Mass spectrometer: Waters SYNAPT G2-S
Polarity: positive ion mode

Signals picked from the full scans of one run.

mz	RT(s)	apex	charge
124.9771	314	1.5e2	-
196.9125	317	1.1e3	-
213.1105	317	5.2e2	-
255.8799	317	4.4e2	-
296.9055	317	3.7e2	-
225.1087	317	3.0e2	-
234.8645	317	2.8e2	-
169.9155	317	2.6e2	-
348.8871	317	2.2e2	-
134.9418	317	2.1e2	-
133.9740	317	2.0e2	-
286.9207	321	1.4e3	-
124.9562	321	7.0e2	-
246.8941	321	5.8e2	-
308.8700	321	4.4e2	-
243.8956	321	3.3e2	-
149.0237	321	2.8e2	-
124.0874	321	2.2e2	-
336.8256	321	1.6e2	-
197.9119	326	7.3e2	-
291.8602	326	6.6e2	-
243.8850	326	5.4e2	-
275.8904	326	4.9e2	-
166.9584	326	4.1e2	-
168.9177	326	3.8e2	-
385.8377	326	3.7e2	-
313.8817	326	3.5e2	-
288.9227	326	3.0e2	-
114.9714	329	1.8e3	-
156.8902	329	1.2e3	-
247.8925	329	6.9e2	-
251.9004	329	6.5e2	-
279.8650	329	5.8e2	-
251.1246	329	2.6e2	-
121.9584	329	2.2e2	-
209.9282	334	1.7e3	-
191.9326	334	9.4e2	-
250.9546	334	5.0e2	-
381.0802	334	3.6e2	-
193.1351	334	3.6e2	-
140.9910	334	3.4e2	-
755.3703	337	2.2e3	-
755.8748	337	8.1e2	-
209.9470	337	4.2e2	-
331.8851	337	3.9e2	-
308.8663	337	3.7e2	-
110.0094	337	3.6e2	-
411.7558	337	3.3e2	-
142.9859	337	2.8e2	-
262.8572	342	6.4e2	-
213.9242	342	5.8e2	-
219.9290	342	5.6e2	-
287.9203	342	2.8e2	-
252.8954	342	1.9e2	-
197.9195	346	4.5e2	-
119.0894	346	3.6e2	-
137.0467	346	3.3e2	-
230.8922	346	2.2e2	-
755.3619	349	1.2e3	-
331.2124	349	1.2e3	-
554.2746	349	1.2e3	-
157.0842	349	4.2e2	-
331.2081	354	8.5e2	-
220.1123	354	6.3e2	-
715.0324	357	1.5e3	-
720.6948	357	3.2e2	-
748.3693	371	1.5e3	-
171.1496	371	1.3e3	-
714.8592	371	9.8e2	-
596.2970	374	2.2e3	-
161.0966	374	2.1e3	-
527.2996	374	2.0e3	-
618.2830	374	2.0e3	-
779.5431	374	1.7e3	-
810.5834	378	1.9e3	-
847.4681	378	1.7e3	-
791.5334	378	1.1e3	-
703.5718	383	1.7e3	-
762.5035	386	2.4e3	1
793.5438	386	1.7e3	-
739.5046	386	1.4e3	-
185.1152	386	9.4e2	-
805.5535	391	2.4e3	-
778.5340	391	2.3e3	-
601.5165	391	9.1e2	-
269.1895	395	1.4e3	-
624.5055	395	1.3e3	-
718.5290	395	1.1e3	-
225.1637	395	1.0e3	-
165.0700	400	2.2e3	-
279.1573	400	1.8e3	-
812.6052	400	1.4e3	-
735.5702	400	1.4e3	-
553.2020	400	7.9e2	-
787.5040	404	9.7e2	-
293.1722	407	1.3e3	-
814.5309	407	1.3e3	-
251.1258	407	1.2e3	-
796.5802	407	9.9e2	-
576.5056	412	1.2e3	-
626.5205	412	1.0e3	-
799.6690	412	1.0e3	-
506.3590	412	7.9e2	-
235.1311	416	1.4e3	-
743.5394	421	1.9e3	-
744.5548	421	1.7e3	-
556.2194	424	1.9e3	-
504.2743	424	1.5e3	-
177.1277	429	2.2e3	-
207.1374	433	2.3e3	-
189.1279	433	1.9e3	-
277.5965	433	1.6e3	-
289.1416	433	1.6e3	-
118.0653	437	2.4e3	-
229.1588	437	2.3e3	-
135.1170	437	2.2e3	-
273.1845	437	2.2e3	-
149.1325	437	2.2e3	-
156.0926	437	2.1e3	-
195.1169	437	2.1e3	-
167.0857	437	2.1e3	-
241.1587	437	2.1e3	-
117.0702	437	2.0e3	-
343.1514	437	1.8e3	-
194.1092	437	1.8e3	-
215.1435	437	1.8e3	-
243.1746	437	1.7e3	-
462.2337	437	1.6e3	-
299.1999	437	1.6e3	-
203.1428	437	1.5e3	-
163.1118	437	1.5e3	-
175.1119	437	1.4e3	-
255.1738	437	1.4e3	-
347.1835	437	1.4e3	-
107.0856	437	1.2e3	-
321.1663	437	1.1e3	-
759.6347	437	1.0e3	-
293.2256	442	2.4e3	-
354.1726	442	2.2e3	-
483.2941	442	2.1e3	-
178.0781	442	2.1e3	-
251.1802	442	2.0e3	-
208.0639	442	1.9e3	-
349.1986	442	1.6e3	-
363.1779	442	1.4e3	-
576.2083	442	1.3e3	-
421.1817	442	1.3e3	-
598.2116	442	1.1e3	-
309.2048	442	1.1e3	-
413.1929	442	9.6e2	-
427.2826	445	2.4e3	-
533.3249	445	2.4e3	-
258.5963	445	2.4e3	-
803.9054	445	2.2e3	2
814.8975	445	2.2e3	-
295.2050	445	2.1e3	-
352.1577	445	2.0e3	-
420.2199	445	2.0e3	-
544.1815	445	1.8e3	-
368.1876	445	1.6e3	-
271.2061	445	1.4e3	-
563.2307	445	1.4e3	-
135.0807	445	1.3e3	-
818.4064	445	1.3e3	-
563.2629	445	1.2e3	-
151.1114	445	1.2e3	-
247.1330	450	2.4e3	-
366.1721	450	1.7e3	-
237.1477	450	1.6e3	-
189.1642	450	1.6e3	-
447.1977	450	1.3e3	-
319.1907	450	9.7e2	-
273.1458	454	2.3e3	-
509.2872	454	2.2e3	-
417.1874	454	2.2e3	-
417.2243	454	1.9e3	-
291.1569	454	1.8e3	-
401.2280	454	1.3e3	-
265.1786	454	1.2e3	-
355.1875	459	2.5e3	-
379.2446	459	1.9e3	-
476.2807	459	1.3e3	-
421.1609	459	1.2e3	-
739.5094	459	9.8e2	-
466.2958	463	1.8e3	-
399.3239	463	1.3e3	-
100.5105	463	8.9e2	-
537.2763	466	1.4e3	-
556.2979	466	1.3e3	-
659.2467	466	1.2e3	-
330.1285	466	6.9e2	-
199.1807	466	6.8e2	-
314.2775	466	6.5e2	-
555.2910	471	1.9e3	-
329.1741	471	1.2e3	-
537.2832	471	1.1e3	-
102.9547	471	9.5e2	-
215.8892	471	9.0e2	-
585.3306	471	8.0e2	-
405.1659	475	2.1e3	-
581.3068	475	2.1e3	-
345.2039	475	8.9e2	-
814.5327	480	1.4e3	1
399.2128	480	1.2e3	-
277.1760	480	1.2e3	-
339.1154	480	8.4e2	-
443.3137	480	7.7e2	-
592.2620	483	2.5e3	-
415.2066	483	2.5e3	-
665.2661	483	2.3e3	-
117.9599	483	1.6e3	-
329.1720	483	1.5e3	-
579.2730	483	1.3e3	-
320.1440	483	1.3e3	-
360.2234	483	1.3e3	-
478.2989	483	1.2e3	-
311.1620	483	1.0e3	-
293.1719	483	8.4e2	-
667.2823	488	1.2e3	-
179.0649	488	1.2e3	-
660.2578	488	9.4e2	-
763.5909	488	8.8e2	-
390.9929	488	8.6e2	-
508.3011	488	7.5e2	-
340.2929	488	5.6e2	-
259.1681	492	1.6e3	-
123.1169	492	1.3e3	-
351.2132	496	1.9e3	-
331.1879	496	1.6e3	-
757.5528	496	1.4e3	-
718.5253	496	1.4e3	-
479.3329	496	1.4e3	-
646.2988	496	1.1e3	-
379.2107	496	1.1e3	-
835.6641	496	1.1e3	-
601.5165	496	9.5e2	-
621.3314	496	8.7e2	-
639.2902	496	8.0e2	-
812.6194	501	2.3e3	-
361.2003	501	1.8e3	-
835.6012	501	1.0e3	-
787.5047	501	1.0e3	-
800.6680	501	8.3e2	-
215.1247	501	7.5e2	-
117.0702	509	1.8e3	-
657.3631	518	2.3e3	-
126.9603	522	1.4e3	-
720.3686	526	2.4e3	-
319.2259	526	2.3e3	-
740.3967	526	1.5e3	-
109.1014	531	1.8e3	-
834.4336	531	1.7e3	-
668.3758	531	1.5e3	-
778.4449	540	2.4e3	-
692.3746	540	2.2e3	-
664.3774	540	2.1e3	-
836.4508	540	2.1e3	-
142.0266	548	2.2e3	-
770.4198	552	2.2e3	-
662.3622	556	2.4e3	-
759.6360	556	2.0e3	-
774.4524	561	2.3e3	-
788.5201	561	2.0e3	-
785.6526	561	2.0e3	-
801.6801	561	1.8e3	-
732.4010	561	1.7e3	-
264.2688	565	2.1e3	-
816.4617	565	2.0e3	-
818.4436	565	2.0e3	-
703.5724	565	1.5e3	-
815.5330	570	2.3e3	-
816.6453	570	2.2e3	-
601.5166	570	2.1e3	-
783.5229	570	2.1e3	-
762.5008	570	2.0e3	-
487.3600	573	2.2e3	-
789.6739	578	2.4e3	-
731.6030	578	2.3e3	-
776.4683	578	2.0e3	-
811.6644	578	1.7e3	-
171.1495	582	2.2e3	-
749.5049	582	2.1e3	-
800.5440	582	2.0e3	-
838.6295	582	2.0e3	-
810.4730	582	1.9e3	-
825.6202	582	1.8e3	-
133.1015	582	1.7e3	-
215.1256	586	1.4e3	-
135.1173	591	1.9e3	-
772.4733	591	1.9e3	-
834.5108	591	1.6e3	-
162.1125	591	1.4e3	-
754.4642	591	1.3e3	-
773.5002	594	1.5e3	-
760.4482	594	1.5e3	-
836.5393	599	2.3e3	-
199.1810	599	1.5e3	-
706.5351	603	1.5e3	-
835.5135	603	7.5e2	-
759.6811	608	8.2e2	-
786.5262	608	6.1e2	-
778.4784	608	6.0e2	-
759.4691	608	5.8e2	-
722.4375	608	5.4e2	-
760.1685	608	5.0e2	-
628.5329	608	4.6e2	-
770.0610	611	1.1e3	-
625.5202	611	5.6e2	-
758.5228	615	2.0e3	-
752.4805	615	1.5e3	-
763.5098	615	1.2e3	-
734.5682	615	1.1e3	-
465.3181	615	9.4e2	-
740.4810	615	7.3e2	-
576.5044	615	6.5e2	-
760.1920	615	4.9e2	-
760.4919	615	4.1e2	-
747.4933	620	2.3e3	-
831.5541	620	2.2e3	-
818.4920	620	2.1e3	-
794.4900	620	2.0e3	-
684.4192	620	2.0e3	-
833.5791	620	2.0e3	-
825.5586	620	1.9e3	-
714.4693	620	1.9e3	-
820.4991	620	1.3e3	-
762.5103	620	1.0e3	-
774.4670	620	1.0e3	-
772.5032	620	9.7e2	-
835.5295	620	8.9e2	-
662.4347	620	8.8e2	-
760.0428	620	8.4e2	-
757.5411	620	7.2e2	-
827.5041	620	6.5e2	-
760.1463	620	6.1e2	-
759.3581	620	5.7e2	-
758.6442	620	4.4e2	-
770.5258	623	2.3e3	-
622.6119	623	1.5e3	1
788.6108	623	1.4e3	-
660.5657	623	1.4e3	1
826.4905	623	1.3e3	1
795.5317	623	1.2e3	-
716.5138	628	8.8e2	-
835.5869	628	8.6e2	-
589.4793	631	2.2e3	-
764.5237	631	1.4e3	-
831.5391	631	4.7e2	-
828.5186	636	2.4e3	-
824.5378	636	2.0e3	-
703.5739	636	1.6e3	1
382.3157	636	1.3e3	-
645.4115	636	1.2e3	-
804.4932	636	9.5e2	-
652.5141	636	8.7e2	-
187.1259	636	7.6e2	-
630.4412	636	7.3e2	-
804.5374	636	6.9e2	-
778.4681	636	6.2e2	-
335.1257	636	5.8e2	-
166.0981	636	5.5e2	-
405.1725	636	4.6e2	-
152.1177	636	4.2e2	-
671.5716	636	3.8e2	-
810.4786	636	3.5e2	-
796.5792	640	2.3e3	1
838.5497	640	1.5e3	-
840.5747	640	1.3e3	-
832.5581	640	8.6e2	-
339.2858	640	8.1e2	-
776.5341	640	7.4e2	-
776.5165	640	4.5e2	-
301.0760	640	4.2e2	-
176.1183	640	3.8e2	-
814.4833	640	3.5e2	-
834.5282	643	1.9e3	-
601.5145	643	1.5e3	-
796.5914	643	1.3e3	-
818.5583	643	9.7e2	-
813.5022	643	5.9e2	-
801.5499	643	4.8e2	-
814.6691	643	4.0e2	-
413.2660	648	2.1e3	-
605.4403	648	1.7e3	-
741.5326	648	7.9e2	-
748.4951	648	7.6e2	-
646.4144	648	5.6e2	-
150.1029	648	5.4e2	-
421.2322	648	5.1e2	-
429.2396	648	5.0e2	-
315.1785	648	4.9e2	-
220.1121	648	3.1e2	-
811.6099	651	2.0e3	-
611.4262	651	1.2e3	-
794.6037	651	1.0e3	-
794.5189	651	6.1e2	-
810.5392	651	6.1e2	-
165.1135	651	4.7e2	-
842.5271	656	2.1e3	-
824.5524	656	1.3e3	-
